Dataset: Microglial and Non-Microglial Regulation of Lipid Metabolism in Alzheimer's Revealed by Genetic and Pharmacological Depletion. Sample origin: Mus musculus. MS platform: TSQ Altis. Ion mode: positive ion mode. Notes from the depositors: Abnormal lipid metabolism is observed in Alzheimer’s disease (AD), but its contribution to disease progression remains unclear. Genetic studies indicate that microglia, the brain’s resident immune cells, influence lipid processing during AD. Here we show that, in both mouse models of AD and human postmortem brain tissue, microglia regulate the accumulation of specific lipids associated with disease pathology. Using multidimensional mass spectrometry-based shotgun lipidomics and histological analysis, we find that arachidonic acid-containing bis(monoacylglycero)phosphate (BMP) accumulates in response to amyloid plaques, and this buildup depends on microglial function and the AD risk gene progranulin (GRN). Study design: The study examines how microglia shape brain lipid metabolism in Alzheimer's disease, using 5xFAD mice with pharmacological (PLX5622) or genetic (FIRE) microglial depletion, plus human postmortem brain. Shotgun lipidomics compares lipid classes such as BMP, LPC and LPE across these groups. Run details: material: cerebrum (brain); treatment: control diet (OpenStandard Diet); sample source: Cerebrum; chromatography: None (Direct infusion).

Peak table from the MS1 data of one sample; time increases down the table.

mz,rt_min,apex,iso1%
955.5,0.03,4.5e5,-
636.6,0.07,4.3e5,-
551.3,0.08,5.7e5,-
856.8,0.08,5.1e5,-
638.0,0.08,2.8e5,-
702.6,0.10,5.6e5,-
892.9,0.10,2.4e5,-
952.3,0.10,2.2e5,-
894.5,0.10,2.1e5,-
960.1,0.12,3.2e5,-
907.2,0.12,2.2e5,-
966.4,0.12,2.0e5,-
977.1,0.12,2.0e5,-
709.6,0.13,3.5e5,-
956.7,0.13,2.8e5,-
831.9,0.13,2.6e5,-
939.4,0.13,2.4e5,-
980.1,0.13,2.3e5,-
618.5,0.15,6.3e5,-
749.1,0.15,3.7e5,-
890.9,0.15,3.7e5,-
942.0,0.15,3.3e5,-
914.3,0.15,2.5e5,-
700.8,0.15,2.2e5,-
663.1,0.17,4.1e5,-
944.0,0.17,3.2e5,-
984.7,0.17,2.9e5,-
989.5,0.17,2.6e5,-
826.1,0.17,2.6e5,-
828.0,0.17,2.5e5,-
649.4,0.17,2.4e5,-
948.9,0.17,2.3e5,-
879.3,0.17,2.2e5,-
873.9,0.17,2.2e5,-
663.8,0.17,2.1e5,-
929.8,0.18,4.0e5,66
863.8,0.18,3.5e5,-
854.8,0.18,3.5e5,-
915.9,0.18,3.2e5,-
858.8,0.18,3.1e5,-
870.7,0.18,2.7e5,-
875.6,0.18,2.4e5,-
977.5,0.18,2.0e5,-
717.5,0.20,1.2e6,-
559.2,0.23,3.8e5,-
566.8,0.23,2.6e5,-
647.2,0.23,2.5e5,-
511.7,0.23,2.3e5,-
609.7,0.23,2.0e5,-
608.9,0.23,2.0e5,-
674.4,0.25,1.5e6,48
577.4,0.25,6.2e5,-
541.2,0.25,2.6e5,-
536.2,0.25,2.5e5,-
530.5,0.25,2.4e5,-
602.9,0.25,2.2e5,-
514.0,0.25,2.2e5,-
550.5,0.25,2.2e5,-
552.1,0.25,2.2e5,-
628.2,0.25,1.9e5,-
551.6,0.27,3.7e5,-
552.7,0.27,3.7e5,-
561.7,0.27,3.2e5,-
501.0,0.27,3.1e5,-
515.9,0.27,3.1e5,-
555.6,0.27,2.6e5,-
540.6,0.27,2.6e5,-
897.5,0.27,2.4e5,-
621.9,0.27,2.0e5,-
779.8,0.28,3.3e5,-
643.0,0.28,2.1e5,-
569.0,0.28,2.0e5,-
555.2,0.30,2.6e5,-
652.5,0.30,2.2e5,-
627.7,0.32,2.2e5,-
821.2,0.32,2.1e5,-
669.6,0.33,3.2e5,-
557.0,0.33,2.9e5,-
531.0,0.33,2.6e5,-
637.9,0.33,2.1e5,-
604.4,0.33,2.0e5,-
557.8,0.35,2.4e5,-
593.6,0.35,2.3e5,-
717.2,0.35,2.1e5,-
619.7,0.35,2.1e5,-
640.6,0.35,2.0e5,-
687.8,0.37,3.6e5,-
581.7,0.37,2.3e5,-
562.0,0.37,2.3e5,-
515.2,0.40,2.5e5,-
916.7,0.42,2.9e5,-
997.5,0.42,2.4e5,60
960.6,0.42,2.2e5,-
883.3,0.42,2.1e5,-
901.1,0.42,2.0e5,-
634.9,0.42,1.9e5,-
854.5,0.43,3.5e5,-
897.6,0.43,3.2e5,-
708.8,0.43,2.7e5,-
927.8,0.43,2.6e5,-
907.8,0.43,2.5e5,-
982.6,0.43,2.4e5,-
861.9,0.43,2.4e5,-
973.1,0.43,2.3e5,-
933.9,0.43,2.2e5,-
875.8,0.43,2.2e5,-
829.3,0.43,2.1e5,-
964.6,0.43,1.9e5,-
843.6,0.45,3.7e5,-
845.4,0.45,3.3e5,-
903.9,0.45,2.7e5,-
938.4,0.45,2.7e5,-
871.3,0.45,2.7e5,-
898.3,0.45,2.6e5,-
919.3,0.45,2.6e5,-
902.3,0.45,2.5e5,-
957.4,0.45,2.2e5,-
974.7,0.45,2.1e5,-
967.6,0.45,2.1e5,-
690.8,0.45,2.1e5,-
965.9,0.45,2.0e5,-
879.5,0.45,2.0e5,-
717.6,0.47,3.9e5,-
747.8,0.47,3.3e5,-
777.3,0.47,3.0e5,-
929.8,0.47,2.8e5,-
705.4,0.47,2.7e5,-
719.7,0.47,2.7e5,-
889.8,0.47,2.6e5,-
623.7,0.47,2.5e5,-
959.1,0.47,2.4e5,-
906.6,0.47,2.3e5,-
881.6,0.47,2.3e5,-
893.5,0.47,2.2e5,-
958.1,0.47,2.2e5,-
955.3,0.47,2.1e5,-
616.3,0.47,1.9e5,-
931.2,0.47,1.9e5,-
712.5,0.48,2.9e5,-
943.6,0.48,2.8e5,-
825.3,0.48,2.7e5,-
941.5,0.48,2.5e5,-
657.0,0.48,2.4e5,-
980.6,0.48,2.3e5,-
994.5,0.48,2.3e5,-
905.3,0.48,2.3e5,-
971.5,0.48,2.3e5,-
613.7,0.50,2.7e5,-
511.5,0.50,2.6e5,-
933.3,0.50,2.4e5,-
657.8,0.50,2.3e5,-
728.2,0.50,2.3e5,-
875.0,0.50,2.3e5,-
618.8,0.50,2.3e5,-
674.8,0.50,2.2e5,-
594.6,0.50,2.2e5,-
963.7,0.50,2.1e5,-
940.5,0.50,2.1e5,-
896.0,0.50,2.0e5,-
671.9,0.50,2.0e5,-
988.5,0.50,2.0e5,-
950.1,0.50,1.9e5,-
597.1,0.52,2.8e5,-
972.6,0.52,2.4e5,-
959.7,0.52,2.3e5,-
921.9,0.52,2.3e5,-
857.2,0.52,2.3e5,-
989.3,0.52,2.2e5,-
978.5,0.52,2.2e5,-
679.2,0.53,6.5e5,-
545.4,0.53,4.9e5,-
573.9,0.53,3.0e5,-
869.7,0.53,2.9e5,-
599.8,0.53,2.8e5,-
858.3,0.53,2.5e5,-
953.6,0.53,2.3e5,88
672.5,0.53,2.3e5,-
662.5,0.53,2.2e5,-
569.1,0.53,2.2e5,-
894.5,0.53,2.2e5,-
990.8,0.53,2.1e5,-
918.6,0.53,2.0e5,-
593.0,0.55,2.8e5,-
931.9,0.55,2.5e5,-
676.8,0.55,2.5e5,-
979.6,0.55,2.3e5,-
919.7,0.55,2.2e5,-
923.7,0.55,2.1e5,-
563.4,0.55,2.1e5,-
749.8,0.57,3.3e5,-
699.2,0.57,2.4e5,-
702.8,0.57,2.3e5,-
997.0,0.57,2.3e5,-
859.4,0.57,2.3e5,-
588.8,0.57,2.2e5,-
979.0,0.57,1.9e5,-
886.3,0.58,2.8e5,87
855.9,0.58,2.7e5,-
595.8,0.58,2.4e5,-
931.6,0.58,2.3e5,93
